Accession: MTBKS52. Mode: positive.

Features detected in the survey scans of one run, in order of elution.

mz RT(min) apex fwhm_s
219.100 5.83 4.7e1 3
754.250 5.83 2.5e1 4
186.952 5.84 2.4e1 4
113.964 5.86 6.1e1 70
227.023 5.86 3.0e1 3
329.980 5.89 7.9e1 3
775.198 5.89 6.1e1 3
237.955 5.89 6.0e1 3
121.029 5.89 4.7e1 4
139.037 5.90 6.0e1 4
983.184 5.90 2.2e1 6
1310.114 5.91 6.0e1 5
186.956 5.91 3.1e1 9
358.135 5.92 3.3e1 3
689.207 5.93 4.1e1 6
527.151 5.93 3.5e1 4
1571.957 5.93 2.4e1 5
1025.596 5.94 2.4e1 4
112.015 5.96 2.8e1 13
745.192 5.99 3.5e1 3
801.221 5.99 2.4e1 3
128.949 6.00 4.5e1 5
211.131 6.00 7.9e1 4
141.959 6.01 3.2e1 11
1304.944 6.02 2.4e1 4
631.170 6.05 3.2e1 3
721.165 6.05 2.4e1 4
632.163 6.05 2.1e1 2
775.201 6.05 7.8e1 4
719.211 6.05 2.0e1 8
599.128 6.06 2.0e1 4
331.077 6.09 4.4e1 5
671.197 6.10 6.4e1 4
828.265 6.10 2.6e1 5
527.146 6.11 2.8e1 5
115.964 6.11 2.0e1 16
711.179 6.12 3.8e1 5
629.125 6.13 6.0e1 4
130.966 6.13 5.7e1 55
797.260 6.15 2.2e1 2
112.015 6.16 2.4e1 14
128.952 6.16 4.7e1 39
186.956 6.21 3.2e1 11
557.160 6.22 8.4e1 4
130.967 6.22 5.8e1 19
141.961 6.22 3.7e1 14
801.219 6.22 3.2e1 5
823.320 6.23 2.3e1 4
659.188 6.24 3.7e1 5
316.157 6.26 4.6e1 4
711.191 6.27 3.3e1 5
287.052 6.28 3.0e1 4
712.178 6.28 2.1e1 3
599.169 6.30 2.6e1 3
400.207 6.31 3.8e1 4
394.248 6.31 2.1e1 3
431.133 6.32 6.5e1 3
179.141 6.33 8.4e1 4
161.133 6.33 5.6e1 4
806.338 6.33 3.9e1 3
257.223 6.33 3.9e1 4
643.352 6.33 3.0e1 3
481.310 6.33 9.0e1 3
613.154 6.33 5.8e1 4
413.141 6.33 3.5e1 4
895.256 6.33 2.3e1 4
612.170 6.34 3.0e1 4
669.180 6.35 8.1e1 4
515.108 6.35 5.5e1 4
475.116 6.37 3.4e1 3
1461.207 6.37 2.9e1 7
798.275 6.39 4.6e1 4
806.671 6.39 2.1e1 3
778.226 6.40 7.7e1 3
824.287 6.40 7.7e1 3
817.199 6.40 4.7e1 4
833.159 6.40 3.8e1 2
600.329 6.40 2.5e1 4
799.259 6.40 2.4e1 6
810.276 6.41 6.5e1 4
556.152 6.41 6.5e1 4
255.207 6.41 5.8e1 4
832.147 6.41 3.8e1 4
825.305 6.41 3.8e1 4
521.266 6.41 2.9e1 3
299.236 6.41 2.0e1 3
605.282 6.42 4.7e1 3
141.960 6.44 3.5e1 11
419.094 6.47 6.9e1 4
166.086 6.47 3.6e1 3
343.160 6.48 2.4e1 3
186.954 6.49 3.7e1 6
405.115 6.49 3.3e1 4
113.963 6.51 6.3e1 46
130.968 6.52 6.0e1 11
1461.698 6.54 3.7e1 6
699.192 6.56 2.2e1 3
111.983 6.60 2.4e1 25
801.293 6.63 4.5e1 3
301.249 6.63 4.1e1 5
